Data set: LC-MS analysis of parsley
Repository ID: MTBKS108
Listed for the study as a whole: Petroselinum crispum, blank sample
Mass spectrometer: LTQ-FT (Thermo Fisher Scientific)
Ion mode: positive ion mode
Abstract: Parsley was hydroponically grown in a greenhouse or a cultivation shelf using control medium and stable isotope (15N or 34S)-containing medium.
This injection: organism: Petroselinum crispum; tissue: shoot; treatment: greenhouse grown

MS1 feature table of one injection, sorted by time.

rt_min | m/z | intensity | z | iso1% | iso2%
56.57 | 471.1295 | 3.0e4 | - | - | -
56.60 | 454.1343 | 3.9e4 | - | - | -
56.60 | 634.1785 | 3.0e4 | - | - | -
56.60 | 417.1182 | 2.9e4 | - | - | -
56.63 | 1106.3548 | 8.1e4 | 1 | 73 | 21
56.63 | 613.9130 | 4.2e4 | - | - | -
56.63 | 599.1771 | 3.3e4 | - | - | -
56.67 | 1381.2312 | 4.8e4 | - | - | -
56.67 | 183.0861 | 3.0e4 | - | - | -
56.70 | 581.5945 | 6.8e4 | - | - | -
56.70 | 865.2407 | 6.6e4 | 1 | 47 | 35
56.70 | 650.0163 | 6.2e4 | - | - | -
56.70 | 526.2066 | 6.2e4 | - | - | -
56.70 | 480.4521 | 5.2e4 | - | - | -
56.70 | 613.9036 | 4.7e4 | - | - | -
56.70 | 1105.0003 | 4.0e4 | - | - | -
56.70 | 479.1555 | 3.5e4 | - | - | -
56.70 | 453.1203 | 3.1e4 | - | - | -
56.70 | 1192.2827 | 3.0e4 | 1 | 61 | -
56.70 | 850.0169 | 3.0e4 | - | - | -
56.73 | 1241.3218 | 3.9e4 | 1 | 60 | -
56.73 | 552.5111 | 3.8e4 | - | - | -
56.76 | 1048.3102 | 1.3e5 | 1 | 57 | 24
56.76 | 442.3015 | 5.4e4 | 1 | 24 | -
56.76 | 703.1880 | 4.7e4 | - | - | -
56.76 | 748.6445 | 4.4e4 | - | - | -
56.76 | 552.5202 | 3.9e4 | - | - | -
56.76 | 1125.8730 | 3.4e4 | - | - | -
56.76 | 559.1164 | 3.2e4 | - | - | -
56.76 | 674.4838 | 2.9e4 | - | - | -
56.80 | 542.1378 | 4.1e4 | - | - | -
56.80 | 563.8337 | 3.2e4 | - | - | -
56.80 | 839.1672 | 3.1e4 | - | - | -
56.80 | 483.0718 | 2.8e4 | - | - | -
56.83 | 578.1779 | 1.1e5 | - | - | -
56.83 | 395.0899 | 1.0e5 | - | - | -
56.83 | 792.1972 | 4.1e4 | - | - | -
56.83 | 561.1967 | 4.0e4 | - | - | -
56.83 | 846.0703 | 3.1e4 | - | - | -
56.83 | 1004.5490 | 2.8e4 | - | - | -
56.86 | 625.1408 | 5.4e4 | - | - | -
56.86 | 526.1981 | 5.4e4 | - | - | -
56.86 | 1117.1720 | 4.1e4 | - | - | -
56.86 | 736.6747 | 4.1e4 | - | - | -
56.86 | 518.8377 | 3.5e4 | - | - | -
56.89 | 377.0869 | 1.1e5 | - | - | -
56.89 | 843.0978 | 7.8e4 | - | - | -
56.89 | 962.2469 | 6.6e4 | - | - | -
56.89 | 750.2046 | 6.0e4 | - | - | -
56.89 | 562.9521 | 5.9e4 | - | - | -
56.89 | 581.5739 | 5.9e4 | - | - | -
56.89 | 643.1514 | 5.9e4 | 1 | 31 | -
56.89 | 581.5863 | 5.8e4 | - | - | -
56.89 | 526.1881 | 5.7e4 | - | - | -
56.89 | 650.0050 | 5.5e4 | - | - | -
56.89 | 612.6472 | 4.8e4 | - | - | -
56.89 | 1127.6366 | 4.6e4 | - | - | -
56.89 | 1120.6156 | 4.5e4 | - | - | -
56.89 | 1381.1828 | 4.3e4 | - | - | -
56.89 | 481.1348 | 4.2e4 | - | - | -
56.89 | 480.4336 | 4.2e4 | - | - | -
56.89 | 613.8821 | 4.1e4 | - | - | -
56.89 | 1122.3624 | 3.9e4 | - | - | -
56.89 | 480.4444 | 3.6e4 | - | - | -
56.89 | 673.2225 | 3.5e4 | - | - | -
56.89 | 956.2453 | 3.2e4 | - | - | -
56.89 | 552.4949 | 3.2e4 | - | - | -
56.89 | 841.1281 | 3.1e4 | - | - | -
56.89 | 845.0768 | 2.8e4 | - | - | -
56.92 | 618.1826 | 8.3e4 | 1 | 31 | -
56.92 | 613.8944 | 4.5e4 | - | - | -
56.92 | 736.6639 | 4.1e4 | - | - | -
56.92 | 690.6309 | 3.9e4 | - | - | -
56.92 | 1185.2868 | 3.8e4 | 1 | 26 | -
56.92 | 789.1318 | 3.4e4 | 1 | 44 | -
56.96 | 1117.2212 | 1.3e5 | 1 | 65 | 21
56.96 | 395.0900 | 1.0e5 | 1 | 29 | -
56.96 | 1347.3280 | 7.7e4 | 1 | 72 | -
56.96 | 597.1015 | 7.5e4 | - | - | -
56.96 | 959.6816 | 5.4e4 | - | - | -
56.96 | 1124.1149 | 4.6e4 | - | - | -
56.96 | 395.0853 | 3.8e4 | - | - | -
56.96 | 395.0812 | 3.6e4 | - | - | -
56.96 | 552.5152 | 3.0e4 | - | - | -
56.96 | 1118.1738 | 3.0e4 | - | - | -
56.96 | 610.5690 | 2.9e4 | - | - | -
56.99 | 964.8259 | 6.6e4 | - | - | -
56.99 | 967.4189 | 6.0e4 | - | - | -
56.99 | 517.7184 | 5.7e4 | - | - | -
56.99 | 614.7397 | 5.6e4 | - | - | -
56.99 | 581.6136 | 5.6e4 | - | - | -
56.99 | 560.3232 | 4.9e4 | - | - | -
56.99 | 562.0730 | 4.4e4 | - | - | -
56.99 | 747.0907 | 4.3e4 | - | - | -
56.99 | 953.1920 | 4.2e4 | 1 | 47 | -
56.99 | 677.0209 | 3.9e4 | - | - | -
56.99 | 675.7501 | 3.7e4 | - | - | -
56.99 | 847.0655 | 3.6e4 | - | - | -
57.03 | 789.1578 | 1.0e5 | - | - | -
57.03 | 1184.2838 | 9.0e4 | - | - | -
